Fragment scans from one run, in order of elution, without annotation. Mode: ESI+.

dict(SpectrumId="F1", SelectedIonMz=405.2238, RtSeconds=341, ms2={249.147: 100, 250.149: 24, 405.225: 19, 263.164: 16, 361.198: 13, 193.120: 12, 304.199: 11, 248.134: 11, 253.141: 10, 303.191: 10, 373.238: 9, 389.213: 9, 97.103: 9, 73.892: 9, 133.063: 9, 361.254: 9, 403.340: 9, 305.149: 9, 279.195: 8, 295.159: 8, 356.966: 8, 403.282: 8})

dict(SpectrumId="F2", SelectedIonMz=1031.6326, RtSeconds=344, ms2={527.311: 100, 414.226: 54, 526.325: 30, 528.313: 28, 415.229: 11, 529.316: 6, 396.214: 5, 223.130: 4, 186.090: 3, 397.217: 2, 374.233: 2, 416.231: 2})

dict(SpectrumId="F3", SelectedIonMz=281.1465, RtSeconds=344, ms2={279.192: 100, 121.065: 18, 279.158: 8, 281.146: 6, 272.140: 6, 259.100: 4, 273.162: 4, 119.091: 4, 262.139: 4, 157.029: 4, 255.772: 4, 279.229: 4, 224.112: 4, 195.102: 3, 238.161: 3, 223.122: 3, 218.099: 3, 240.131: 3, 212.252: 3, 258.155: 3, 109.101: 3, 171.104: 3})

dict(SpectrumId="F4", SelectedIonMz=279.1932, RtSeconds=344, ms2={279.193: 100, 240.125: 12, 135.117: 11, 121.068: 9, 277.349: 9, 277.220: 7, 231.117: 7, 149.080: 6, 222.112: 6, 154.053: 6, 189.182: 6, 214.112: 6, 153.062: 6, 191.152: 6, 135.079: 5, 195.104: 5, 263.229: 5, 277.183: 5, 93.068: 5, 149.048: 5, 168.909: 5, 171.112: 5})

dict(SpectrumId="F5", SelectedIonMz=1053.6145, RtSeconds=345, ms2={549.291: 100, 550.293: 34, 1053.613: 13, 540.339: 7, 551.295: 6, 526.321: 3, 528.320: 2})

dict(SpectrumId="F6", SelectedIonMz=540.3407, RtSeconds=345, ms2={540.339: 100, 390.232: 4, 358.210: 3, 480.498: 3, 430.191: 2, 284.154: 2, 396.217: 2, 472.903: 2, 527.298: 2, 238.146: 2, 272.157: 2, 353.672: 2, 149.082: 2, 153.084: 2, 426.245: 2, 443.241: 2, 173.133: 2, 420.688: 2, 122.065: 2, 305.185: 2, 139.030: 2, 358.343: 2})

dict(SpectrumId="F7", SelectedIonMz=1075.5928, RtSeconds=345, ms2={549.291: 100, 550.291: 65, 1075.593: 40, 893.455: 19, 551.295: 16, 552.306: 11, 526.326: 10, 528.308: 10, 567.255: 10, 894.453: 8, 259.100: 8, 528.729: 8, 944.344: 8, 549.219: 7, 479.203: 7, 705.335: 7, 896.512: 7, 556.213: 6, 565.254: 6, 711.321: 6, 555.261: 6, 556.359: 6})

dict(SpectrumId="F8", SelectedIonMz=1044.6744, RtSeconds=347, ms2={540.341: 100, 526.324: 56, 541.341: 31, 527.325: 26, 542.345: 10, 542.298: 7, 543.281: 6, 561.285: 5, 414.229: 5, 544.280: 5, 528.326: 4, 549.290: 3, 361.138: 2})

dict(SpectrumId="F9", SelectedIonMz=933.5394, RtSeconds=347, ms2={549.292: 100, 550.293: 45, 540.335: 27, 414.220: 15, 526.324: 13, 367.162: 11, 528.316: 8, 527.324: 8, 550.045: 7, 541.335: 7, 551.296: 7, 431.240: 6, 230.996: 5, 191.141: 5, 397.210: 5, 596.235: 5, 391.238: 5, 154.927: 4, 337.046: 4, 565.259: 4, 649.481: 4, 336.166: 4})

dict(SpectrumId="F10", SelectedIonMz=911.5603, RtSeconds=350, ms2={527.310: 100, 414.224: 58, 528.312: 32, 526.326: 16, 396.214: 13, 415.228: 12, 223.130: 9, 186.090: 6, 529.316: 6, 407.241: 4, 397.219: 4, 549.288: 3, 416.229: 3})

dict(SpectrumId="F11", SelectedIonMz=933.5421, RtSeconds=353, ms2={526.325: 100, 549.291: 97, 527.314: 59, 550.291: 45, 529.323: 16, 528.315: 13, 551.290: 10, 431.236: 9, 540.339: 9, 499.501: 9, 199.032: 8, 616.315: 8, 834.858: 8, 482.332: 8, 753.880: 8, 801.807: 8, 292.093: 7, 396.216: 7, 483.276: 7, 910.545: 7, 248.144: 7, 414.224: 7})

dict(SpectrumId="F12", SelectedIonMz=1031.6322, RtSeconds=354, ms2={526.325: 100, 527.321: 32, 528.322: 14, 414.222: 12, 415.226: 7, 396.215: 5, 529.312: 5, 223.129: 4, 186.082: 4, 304.368: 3, 719.774: 2, 284.067: 2, 351.053: 2, 431.864: 2, 527.875: 2, 421.288: 2, 520.987: 2})

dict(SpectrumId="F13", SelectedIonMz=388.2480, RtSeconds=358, ms2={164.106: 100, 302.185: 41, 249.146: 41, 360.257: 32, 373.237: 29, 289.179: 26, 388.247: 26, 345.204: 22, 346.203: 17, 361.261: 17, 237.152: 16, 301.174: 16, 315.194: 14, 117.069: 14, 205.049: 13, 287.165: 13, 153.055: 13, 165.108: 13, 267.095: 13, 105.069: 12, 279.182: 12, 353.152: 12})

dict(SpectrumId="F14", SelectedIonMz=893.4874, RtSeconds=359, ms2={526.323: 100, 540.339: 49, 527.321: 30, 541.344: 26, 893.485: 26, 414.222: 16, 663.342: 15, 609.311: 15, 195.035: 11, 505.327: 10, 689.342: 10, 528.319: 9, 186.091: 9, 691.379: 9, 301.200: 9, 228.138: 8, 498.337: 8, 331.189: 8, 495.312: 7, 339.168: 7, 429.226: 7, 650.358: 7})

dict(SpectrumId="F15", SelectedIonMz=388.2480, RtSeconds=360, ms2={164.106: 100, 345.201: 92, 304.199: 39, 349.194: 39, 373.235: 35, 277.175: 34, 302.183: 32, 289.176: 30, 374.246: 26, 250.151: 25, 201.125: 23, 249.144: 19, 119.083: 18, 177.129: 17, 303.191: 17, 315.212: 17, 135.076: 16, 179.104: 15, 255.192: 15, 287.219: 15, 289.210: 15, 263.169: 15})

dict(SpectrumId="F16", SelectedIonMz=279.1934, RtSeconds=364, ms2={279.192: 100, 277.175: 31, 131.105: 9, 202.093: 8, 178.977: 8, 221.149: 8, 233.002: 8, 154.090: 7, 219.097: 7, 258.142: 7, 190.174: 7, 261.219: 7, 50.040: 7, 163.074: 7, 179.139: 7, 155.984: 6, 149.027: 6, 207.137: 6, 259.208: 6, 181.121: 6, 203.144: 6, 204.155: 6})

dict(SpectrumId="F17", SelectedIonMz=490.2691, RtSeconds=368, ms2={490.269: 100, 358.235: 10, 373.086: 8, 167.142: 7, 282.925: 7, 264.911: 7, 440.267: 7, 286.067: 7, 365.144: 7, 196.120: 7, 346.254: 7, 472.280: 7, 183.960: 6, 226.092: 6, 401.174: 6, 402.129: 6, 488.369: 6, 189.138: 6, 237.076: 6, 275.265: 6, 160.079: 6, 374.236: 6})

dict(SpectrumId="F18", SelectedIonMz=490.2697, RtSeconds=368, ms2={490.270: 100, 313.271: 11, 374.229: 6, 239.235: 4, 365.144: 4, 221.229: 3, 257.246: 3, 314.279: 3, 318.120: 3, 226.056: 3, 164.113: 2, 426.233: 2, 145.068: 2, 343.204: 2, 465.918: 2, 488.265: 2, 414.130: 2, 446.805: 2, 220.995: 2, 263.152: 2, 360.211: 2, 314.672: 2})

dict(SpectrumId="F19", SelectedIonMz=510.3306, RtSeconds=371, ms2={510.330: 100, 313.274: 73, 314.276: 71, 507.297: 43, 137.131: 35, 149.085: 35, 502.423: 34, 257.168: 31, 465.174: 31, 304.239: 30, 127.044: 30, 344.237: 30, 334.303: 28, 464.115: 28, 507.805: 28, 266.143: 27, 330.167: 27, 366.145: 27, 205.043: 27, 303.161: 26, 506.875: 25, 265.124: 25})

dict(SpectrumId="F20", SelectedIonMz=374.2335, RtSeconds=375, ms2={164.107: 100, 165.111: 30, 374.235: 27, 372.223: 22, 346.239: 22, 313.180: 17, 347.249: 14, 342.241: 13, 289.222: 11, 203.087: 11, 157.062: 11, 222.135: 10, 218.117: 10, 336.187: 10, 135.075: 9, 243.153: 9, 179.070: 9, 219.017: 9, 153.092: 9, 224.091: 9, 299.212: 9, 197.049: 9})

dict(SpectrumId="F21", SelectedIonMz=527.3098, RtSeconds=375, ms2={527.307: 100, 414.225: 52, 525.281: 40, 223.129: 26, 396.214: 13, 186.089: 12, 335.183: 11, 164.105: 10, 227.096: 9, 415.226: 8, 397.215: 7, 258.251: 5, 216.149: 5, 179.142: 5, 361.159: 5, 187.091: 5, 221.161: 5, 291.236: 5, 403.247: 5, 95.048: 5, 241.147: 5, 486.901: 5})

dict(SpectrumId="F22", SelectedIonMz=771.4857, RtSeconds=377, ms2={771.485: 100, 453.235: 14, 385.246: 12, 645.384: 11, 394.673: 10, 445.174: 10, 768.507: 10, 347.379: 9, 373.228: 9, 309.126: 9, 379.254: 9, 592.479: 9, 389.225: 9, 414.259: 9, 373.294: 8, 387.204: 8, 546.317: 8, 767.531: 8, 315.148: 8, 420.186: 8, 726.968: 8, 288.911: 8})

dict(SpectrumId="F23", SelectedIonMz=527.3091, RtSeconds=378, ms2={527.308: 100, 414.225: 42, 223.130: 38, 396.214: 16, 186.087: 15, 415.232: 13, 187.090: 10, 164.112: 9, 525.283: 9, 224.135: 8, 415.276: 6, 99.044: 6, 414.458: 6, 221.143: 6, 317.180: 5, 297.025: 5, 265.073: 5, 346.226: 5, 397.215: 5, 456.247: 5, 233.097: 5, 345.202: 5})

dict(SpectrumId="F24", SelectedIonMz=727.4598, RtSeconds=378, ms2={727.460: 100, 313.270: 18, 245.139: 14, 243.082: 11, 375.248: 11, 407.240: 10, 376.886: 9, 389.239: 9, 408.238: 9, 415.252: 9, 249.151: 9, 188.023: 9, 243.104: 8, 563.370: 8, 619.406: 8, 423.272: 8, 483.075: 8, 601.680: 8, 483.365: 8, 709.384: 8, 419.244: 8, 685.363: 8})

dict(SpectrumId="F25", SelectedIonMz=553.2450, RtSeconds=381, ms2={553.244: 100, 551.357: 20, 451.174: 16, 452.222: 14, 525.249: 14, 507.242: 11, 551.302: 11, 481.283: 11, 439.230: 9, 313.085: 9, 339.186: 9, 169.101: 9, 237.182: 9, 524.200: 9, 545.256: 9, 205.132: 8, 473.196: 8, 225.054: 8, 358.362: 8, 364.654: 8, 520.242: 8, 155.060: 8})

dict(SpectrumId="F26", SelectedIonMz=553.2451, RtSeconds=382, ms2={553.243: 100, 551.357: 53, 551.264: 15, 438.204: 13, 526.244: 12, 171.023: 12, 508.244: 11, 301.182: 9, 451.192: 9, 525.236: 9, 179.022: 9, 352.202: 9, 423.210: 8, 241.100: 8, 262.935: 8, 328.184: 8, 465.190: 8, 359.032: 8, 158.966: 7, 437.069: 7, 536.992: 7, 441.206: 7})

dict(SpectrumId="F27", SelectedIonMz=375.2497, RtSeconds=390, ms2={375.251: 100, 164.109: 13, 373.234: 7, 346.237: 6, 333.176: 4, 165.110: 4, 299.158: 3, 109.102: 3, 137.965: 3, 175.074: 3, 348.242: 3, 187.123: 3, 330.262: 3, 187.783: 2, 307.759: 2, 95.050: 2, 158.091: 2, 233.124: 2, 99.079: 2, 198.107: 2, 370.955: 2, 167.088: 2})

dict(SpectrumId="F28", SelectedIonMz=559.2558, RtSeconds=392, ms2={559.256: 100, 135.044: 18, 388.249: 18, 166.088: 17, 188.069: 13, 404.286: 12, 220.200: 12, 410.244: 10, 238.216: 10, 292.230: 10, 477.239: 9, 556.362: 9, 175.039: 9, 483.223: 9, 523.284: 9, 136.047: 8, 138.092: 8, 139.061: 8, 248.087: 8, 289.109: 8, 492.263: 8, 220.094: 8})

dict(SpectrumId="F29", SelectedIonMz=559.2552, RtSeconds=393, ms2={559.251: 100, 248.090: 23, 166.085: 21, 138.090: 20, 135.044: 18, 556.360: 15, 388.248: 15, 153.055: 12, 410.221: 10, 292.225: 10, 527.304: 10, 372.244: 10, 523.277: 9, 257.076: 9, 509.253: 9, 236.198: 9, 301.165: 8, 127.116: 7, 167.096: 7, 525.294: 7, 98.064: 7, 328.157: 7})

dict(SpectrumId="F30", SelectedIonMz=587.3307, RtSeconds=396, ms2={587.330: 100, 527.315: 83, 154.086: 38, 123.044: 27, 528.312: 17, 341.313: 15, 414.260: 15, 544.156: 13, 178.041: 12, 300.102: 12, 528.038: 12, 279.198: 11, 379.141: 11, 261.244: 10, 291.236: 10, 425.264: 10, 264.127: 10, 574.406: 10, 114.052: 10, 109.098: 10, 297.110: 10, 505.347: 10})

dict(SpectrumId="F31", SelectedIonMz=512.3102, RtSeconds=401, ms2={344.194: 100, 512.308: 48, 345.196: 19, 223.132: 10, 346.202: 9, 380.223: 9, 509.337: 8, 232.095: 7, 375.250: 7, 186.088: 7, 216.975: 6, 251.093: 6, 381.234: 6, 237.085: 6, 509.796: 5, 227.137: 5, 329.283: 5, 330.107: 5, 431.235: 5, 270.302: 5, 313.134: 5, 98.125: 5})

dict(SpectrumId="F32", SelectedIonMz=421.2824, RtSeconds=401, ms2={421.282: 100, 419.275: 45, 347.668: 10, 358.690: 10, 413.227: 10, 194.091: 10, 365.141: 10, 224.914: 9, 377.204: 9, 266.185: 9, 296.196: 9, 375.224: 9, 281.157: 8, 355.002: 8, 332.200: 8, 328.161: 8, 144.081: 8, 278.181: 8, 368.682: 8, 290.204: 8, 343.916: 8, 346.093: 8})

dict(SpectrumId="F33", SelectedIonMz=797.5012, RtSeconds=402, ms2={797.499: 100, 469.272: 24, 375.258: 17, 447.300: 17, 795.532: 14, 351.215: 13, 336.176: 13, 569.316: 13, 795.466: 13, 700.423: 11, 197.128: 9, 275.209: 9, 449.248: 8, 506.414: 8, 363.238: 8, 420.235: 8, 750.981: 8, 523.234: 8, 428.009: 8, 444.269: 8, 784.416: 8, 249.082: 8})

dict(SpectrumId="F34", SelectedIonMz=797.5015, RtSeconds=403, ms2={797.502: 100, 375.257: 20, 569.279: 12, 344.186: 10, 285.249: 9, 376.255: 9, 688.692: 9, 469.278: 9, 142.913: 9, 289.924: 9, 162.049: 9, 443.251: 9, 571.334: 9, 785.493: 8, 211.207: 8, 154.086: 8, 706.309: 8, 301.217: 8, 570.291: 8, 729.423: 8, 385.277: 7, 236.167: 7})

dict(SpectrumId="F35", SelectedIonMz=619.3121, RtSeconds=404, ms2={619.311: 100, 270.317: 13, 248.092: 10, 271.322: 8, 583.334: 7, 616.300: 6, 584.338: 6, 153.050: 5, 448.318: 5, 258.143: 4, 343.201: 4, 253.141: 4, 154.093: 4, 568.361: 4, 364.700: 4, 239.235: 3, 166.084: 3, 375.689: 3, 428.224: 3, 470.287: 3, 317.215: 3, 305.207: 3})

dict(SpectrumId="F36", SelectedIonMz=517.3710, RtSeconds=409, ms2={517.371: 100, 515.314: 10, 437.209: 9, 110.105: 8, 237.198: 8, 478.248: 8, 217.046: 8, 270.322: 7, 312.192: 7, 323.223: 7, 338.787: 7, 166.084: 7, 472.717: 7, 232.987: 7, 427.331: 7, 179.099: 7, 305.912: 7, 447.195: 7, 294.950: 6, 385.180: 6, 423.121: 6, 207.175: 6})

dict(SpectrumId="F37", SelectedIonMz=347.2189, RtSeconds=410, ms2={347.218: 100, 270.316: 34, 246.159: 25, 271.318: 20, 164.105: 16, 187.114: 15, 307.187: 11, 261.148: 10, 169.122: 10, 121.078: 9, 293.169: 9, 305.244: 9, 78.915: 9, 337.660: 9, 221.117: 9, 259.116: 9, 325.075: 9, 345.203: 9, 141.065: 9, 217.145: 9, 112.123: 9, 151.096: 9})

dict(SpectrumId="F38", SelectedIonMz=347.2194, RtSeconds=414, ms2={260.174: 100, 347.219: 70, 221.114: 55, 287.163: 33, 246.159: 23, 301.177: 21, 261.176: 13, 222.117: 11, 209.112: 11, 219.136: 10, 345.201: 8, 288.165: 7, 270.313: 7, 292.167: 7, 261.150: 7, 329.208: 6, 179.102: 6, 330.210: 6, 277.182: 5, 289.214: 5, 245.146: 5, 173.094: 4})

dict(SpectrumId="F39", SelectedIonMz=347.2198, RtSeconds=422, ms2={247.130: 100, 347.219: 96, 261.147: 85, 248.134: 59, 207.097: 49, 345.205: 40, 109.101: 34, 301.173: 33, 162.128: 32, 329.208: 26, 206.130: 24, 143.098: 23, 218.144: 23, 133.099: 23, 239.115: 23, 316.234: 23, 322.261: 23, 161.133: 21, 204.113: 21, 303.241: 21, 195.098: 21, 205.112: 20})

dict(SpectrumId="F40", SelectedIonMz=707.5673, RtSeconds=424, ms2={382.272: 100, 348.288: 29, 383.275: 24, 349.291: 8, 384.277: 4, 291.213: 2})

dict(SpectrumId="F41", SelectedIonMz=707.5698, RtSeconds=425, ms2={382.271: 100, 383.277: 31, 348.286: 24, 349.293: 8, 384.277: 4, 277.077: 4, 381.178: 4, 391.229: 4, 596.147: 4, 347.219: 4, 201.214: 3, 391.273: 3, 489.235: 3, 220.936: 3, 678.518: 3, 577.835: 3, 275.126: 3, 147.998: 3, 270.141: 3, 641.403: 3, 648.380: 3, 213.102: 3})

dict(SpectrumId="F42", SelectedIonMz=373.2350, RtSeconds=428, ms2={373.236: 100, 371.219: 8, 164.108: 5, 346.236: 3, 331.186: 3, 190.089: 2, 149.131: 2, 371.279: 2, 352.221: 2, 371.152: 2, 298.267: 1, 277.215: 1, 320.089: 1, 167.181: 1, 288.928: 1, 154.986: 1, 332.188: 1, 361.114: 1, 204.119: 1, 331.135: 1, 191.144: 1, 89.067: 1})

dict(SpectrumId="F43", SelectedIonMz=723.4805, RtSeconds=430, ms2={373.235: 100, 377.265: 39, 374.237: 37, 375.249: 19, 149.092: 10, 393.228: 10, 373.286: 9, 296.185: 9, 647.706: 9, 281.103: 8, 307.183: 8, 390.270: 8, 325.905: 8, 660.814: 8, 278.145: 8, 371.218: 8, 650.424: 8, 267.173: 7, 402.205: 7, 677.094: 7, 378.273: 7, 348.300: 7})

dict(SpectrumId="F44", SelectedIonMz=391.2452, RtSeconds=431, ms2={391.244: 100, 293.172: 48, 263.162: 23, 247.166: 20, 204.118: 15, 333.199: 14, 275.169: 14, 249.146: 13, 294.175: 13, 374.241: 12, 305.167: 11, 251.126: 10, 187.148: 10, 301.058: 9, 118.075: 9, 330.176: 9, 216.106: 8, 165.014: 8, 238.149: 8, 264.159: 8, 373.245: 8, 223.092: 8})

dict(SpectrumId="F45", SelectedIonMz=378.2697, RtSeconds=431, ms2={378.270: 100, 249.095: 19, 180.139: 17, 125.063: 17, 140.100: 17, 221.155: 16, 227.036: 15, 186.066: 14, 279.195: 14, 319.228: 14, 337.210: 14, 375.245: 14, 269.109: 14, 275.909: 14, 376.299: 13, 211.002: 13, 317.212: 13, 345.157: 13, 174.130: 13, 227.873: 13, 244.879: 13, 137.134: 12})

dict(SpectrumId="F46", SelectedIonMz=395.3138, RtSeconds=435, ms2={395.312: 100, 393.299: 22, 393.214: 7, 299.196: 5, 335.293: 5, 286.309: 5, 324.924: 5, 389.821: 5, 378.197: 4, 333.272: 4, 143.093: 4, 326.210: 4, 335.188: 4, 275.040: 4, 203.147: 4, 307.183: 4, 367.972: 4, 381.213: 4, 275.205: 3, 379.393: 3, 145.813: 3, 330.878: 3})

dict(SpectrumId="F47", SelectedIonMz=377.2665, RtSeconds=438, ms2={377.266: 100, 375.251: 13, 374.239: 3, 373.233: 2, 335.222: 2, 237.161: 2, 319.219: 2, 331.228: 2, 328.175: 1, 215.147: 1, 209.043: 1, 217.042: 1, 239.194: 1, 294.246: 1, 269.118: 1, 309.173: 1, 143.096: 1, 239.154: 1, 372.313: 1, 107.083: 1, 189.121: 1, 223.151: 1})

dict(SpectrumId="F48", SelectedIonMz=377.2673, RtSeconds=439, ms2={377.266: 100, 375.250: 26, 335.214: 4, 277.174: 3, 346.215: 2, 348.258: 2, 374.230: 2, 333.209: 2, 329.199: 2, 240.165: 2, 170.802: 2, 283.088: 2, 308.247: 2, 354.199: 2, 285.141: 2, 331.228: 2, 93.068: 2, 139.030: 2, 165.116: 2, 149.021: 2, 311.010: 2, 185.098: 2})

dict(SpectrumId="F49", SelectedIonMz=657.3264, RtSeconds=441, ms2={657.322: 100, 437.269: 37, 639.311: 35, 640.313: 32, 438.266: 17, 373.233: 12, 463.248: 11, 374.243: 10, 641.318: 10, 435.203: 9, 201.137: 9, 308.144: 9, 381.170: 8, 590.774: 8, 455.273: 7, 193.058: 7, 331.188: 7, 415.239: 7, 436.220: 7, 653.407: 7, 185.122: 6, 321.718: 6})

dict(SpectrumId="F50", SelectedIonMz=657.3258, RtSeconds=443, ms2={657.325: 100, 437.267: 35, 639.312: 20, 438.270: 14, 463.243: 13, 640.314: 12, 373.234: 9, 305.167: 7, 655.415: 7, 481.258: 7, 353.279: 7, 565.294: 6, 259.147: 6, 552.628: 6, 399.241: 6, 474.201: 6, 607.375: 6, 313.263: 6, 333.165: 6, 641.328: 6, 279.155: 5, 269.164: 5})

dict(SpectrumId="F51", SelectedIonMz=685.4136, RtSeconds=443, ms2={685.412: 100, 497.312: 20, 429.175: 13, 373.236: 11, 498.314: 10, 507.363: 8, 382.265: 8, 612.230: 6, 313.277: 6, 469.289: 6, 348.291: 5, 499.301: 5, 338.150: 5, 238.115: 5, 455.189: 5, 227.128: 5, 415.165: 5, 523.377: 5, 549.834: 5, 565.407: 5, 95.083: 4, 223.133: 4})

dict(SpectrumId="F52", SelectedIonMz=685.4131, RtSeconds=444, ms2={685.413: 100, 373.233: 16, 497.311: 11, 374.238: 10, 429.169: 10, 430.172: 10, 375.279: 9, 507.357: 7, 548.216: 7, 608.396: 7, 122.105: 7, 498.314: 7, 291.195: 7, 512.478: 7, 478.846: 7, 683.428: 7, 205.123: 6, 289.158: 6, 622.769: 6, 662.032: 6, 153.089: 6, 338.111: 6})

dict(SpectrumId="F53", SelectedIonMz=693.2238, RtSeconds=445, ms2={693.222: 100, 677.213: 42, 675.214: 35, 676.215: 22, 679.211: 16, 678.235: 16, 541.158: 15, 515.182: 13, 658.927: 12, 517.178: 12, 428.224: 11, 267.084: 11, 515.293: 10, 213.091: 10, 628.149: 10, 371.223: 9, 175.158: 9, 301.003: 9, 533.407: 9, 268.089: 9, 393.184: 9, 125.092: 9})

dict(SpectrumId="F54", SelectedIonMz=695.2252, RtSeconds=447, ms2={695.223: 100, 693.223: 69, 677.211: 40, 675.217: 34, 543.159: 16, 676.230: 16, 678.218: 15, 517.169: 13, 267.085: 11, 393.190: 10, 541.158: 10, 559.162: 9, 518.177: 8, 507.310: 8, 677.369: 8, 146.075: 8, 618.391: 7, 630.844: 7, 672.342: 7, 533.181: 7, 536.190: 7, 264.137: 7})

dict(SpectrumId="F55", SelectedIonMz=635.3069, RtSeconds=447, ms2={635.307: 100, 166.088: 28, 248.093: 26, 539.309: 21, 293.200: 17, 192.116: 14, 188.080: 12, 226.958: 11, 503.922: 11, 362.923: 11, 589.281: 11, 228.952: 10, 285.242: 10, 300.122: 10, 493.187: 10, 279.191: 10, 577.288: 10, 202.030: 10, 498.918: 10, 396.712: 9, 540.341: 9, 167.080: 9})

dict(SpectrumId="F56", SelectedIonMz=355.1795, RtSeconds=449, ms2={355.179: 100, 353.212: 11, 323.153: 10, 149.031: 9, 108.094: 9, 132.991: 8, 241.180: 7, 257.187: 7, 195.134: 7, 337.235: 7, 341.164: 7, 331.300: 7, 163.109: 7, 141.022: 6, 254.926: 6, 258.308: 6, 265.137: 6, 296.235: 6, 201.163: 6, 155.082: 6, 288.924: 6, 220.936: 6})

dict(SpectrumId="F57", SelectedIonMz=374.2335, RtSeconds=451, ms2={293.209: 100, 294.213: 62, 164.106: 39, 374.239: 33, 346.238: 22, 295.214: 17, 165.111: 15, 347.240: 14, 247.125: 12, 341.227: 9, 246.891: 8, 163.099: 7, 190.086: 7, 231.144: 7, 346.283: 7, 117.949: 7, 191.004: 7, 275.209: 7, 335.221: 7, 121.065: 7, 147.068: 7, 206.133: 7})

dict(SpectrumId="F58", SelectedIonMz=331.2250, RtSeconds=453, ms2={331.223: 100, 329.208: 12, 263.138: 8, 205.984: 7, 289.178: 7, 329.250: 7, 161.138: 7, 189.004: 7, 296.267: 7, 127.078: 7, 245.099: 7, 317.144: 6, 117.129: 6, 290.197: 6, 313.275: 6})

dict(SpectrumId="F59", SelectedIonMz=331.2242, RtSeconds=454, ms2={331.224: 100, 329.203: 8, 329.245: 7, 290.207: 7, 329.087: 6, 273.794: 6, 237.170: 5, 306.858: 5, 271.087: 4, 249.025: 4, 292.102: 4, 328.351: 4, 289.177: 4, 185.133: 4, 236.916: 4, 250.941: 4, 214.913: 4, 274.027: 4, 312.177: 4, 167.137: 4, 315.858: 4, 249.151: 3})

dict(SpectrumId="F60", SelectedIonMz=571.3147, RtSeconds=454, ms2={571.310: 100, 109.067: 11, 227.068: 8, 284.960: 8, 489.283: 8, 189.162: 7, 246.113: 7, 197.127: 7, 289.154: 7, 445.148: 7, 537.273: 7, 293.209: 7, 301.144: 7, 375.245: 7, 150.058: 7, 400.191: 7, 557.447: 7, 135.046: 6, 265.111: 6, 305.069: 6, 563.232: 6, 286.325: 6})

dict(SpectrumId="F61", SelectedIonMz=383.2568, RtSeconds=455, ms2={383.255: 100, 381.209: 7, 341.171: 7, 269.112: 5, 277.226: 5, 381.339: 5, 286.265: 5, 351.235: 5, 381.272: 5, 207.185: 4, 259.128: 4, 100.072: 4, 293.207: 4, 295.189: 4, 367.132: 4, 277.186: 4, 319.274: 4, 366.309: 4, 169.188: 4, 213.125: 4, 303.226: 4, 336.274: 4})

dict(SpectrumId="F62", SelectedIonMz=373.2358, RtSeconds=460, ms2={373.235: 100, 293.211: 24, 294.214: 9, 64.943: 6, 164.108: 6, 359.225: 5, 363.310: 5, 153.020: 5, 220.933: 5, 159.003: 5, 221.149: 5, 354.162: 5, 161.098: 5, 355.171: 5, 193.080: 5, 371.167: 5, 288.167: 4, 331.208: 4, 332.229: 4, 233.054: 4, 259.130: 4, 149.092: 4})

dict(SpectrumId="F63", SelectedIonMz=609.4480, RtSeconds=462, ms2={359.254: 100, 360.256: 36, 267.161: 22, 273.179: 21, 274.196: 18, 371.802: 15, 285.182: 13, 253.153: 12, 380.310: 12, 341.164: 11, 372.315: 11, 566.278: 10, 241.081: 10, 90.974: 9, 133.102: 9, 315.095: 9, 227.119: 8, 340.183: 8, 288.731: 8, 335.782: 8, 362.320: 8, 374.224: 8})

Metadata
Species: Cyanobacteria
Mass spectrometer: maXis
Preparation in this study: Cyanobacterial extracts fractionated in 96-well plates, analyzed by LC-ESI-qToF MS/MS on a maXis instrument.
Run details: method: LC-ESI-qToF MS/MS, maXis
Data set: Cyanobacteria
